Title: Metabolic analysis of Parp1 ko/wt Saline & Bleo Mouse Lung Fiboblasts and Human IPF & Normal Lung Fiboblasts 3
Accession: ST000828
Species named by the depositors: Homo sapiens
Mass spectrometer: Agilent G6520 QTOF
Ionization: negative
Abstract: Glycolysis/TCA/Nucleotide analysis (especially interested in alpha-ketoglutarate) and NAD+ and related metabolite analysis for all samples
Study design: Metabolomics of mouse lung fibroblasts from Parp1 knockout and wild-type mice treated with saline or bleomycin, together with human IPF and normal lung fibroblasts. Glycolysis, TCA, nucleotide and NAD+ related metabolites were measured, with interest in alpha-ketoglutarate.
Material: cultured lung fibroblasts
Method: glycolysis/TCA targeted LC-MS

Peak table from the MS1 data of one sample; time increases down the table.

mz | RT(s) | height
143.108 | 1612 | 8.2e2
281.248 | 1612 | 8.1e2
116.970 | 1612 | 7.0e2
221.839 | 1612 | 6.5e2
223.018 | 1612 | 6.2e2
663.354 | 1613 | 8.5e2
209.069 | 1613 | 7.2e2
212.925 | 1613 | 4.8e2
199.803 | 1615 | 5.8e2
234.923 | 1616 | 8.6e2
472.246 | 1616 | 6.9e2
325.017 | 1616 | 6.6e2
330.919 | 1616 | 6.3e2
195.034 | 1616 | 5.4e2
709.939 | 1616 | 4.9e2
661.370 | 1617 | 9.4e2
501.267 | 1617 | 8.3e2
171.136 | 1617 | 7.8e2
488.277 | 1617 | 6.9e2
866.005 | 1617 | 6.3e2
336.894 | 1617 | 5.6e2
186.972 | 1618 | 7.2e2
693.965 | 1618 | 5.5e2
299.004 | 1619 | 6.9e2
174.056 | 1619 | 5.0e2
297.243 | 1620 | 5.5e2
444.239 | 1621 | 7.9e2
271.154 | 1621 | 7.3e2
940.002 | 1621 | 6.9e2
447.265 | 1621 | 6.2e2
271.084 | 1621 | 5.6e2
497.284 | 1621 | 5.5e2
529.286 | 1621 | 5.5e2
513.295 | 1622 | 9.6e2
989.023 | 1622 | 6.5e2
279.230 | 1622 | 5.4e2
1080.001 | 1623 | 8.4e2
1008.003 | 1623 | 6.9e2
121.032 | 1623 | 6.6e2
728.990 | 1623 | 5.3e2
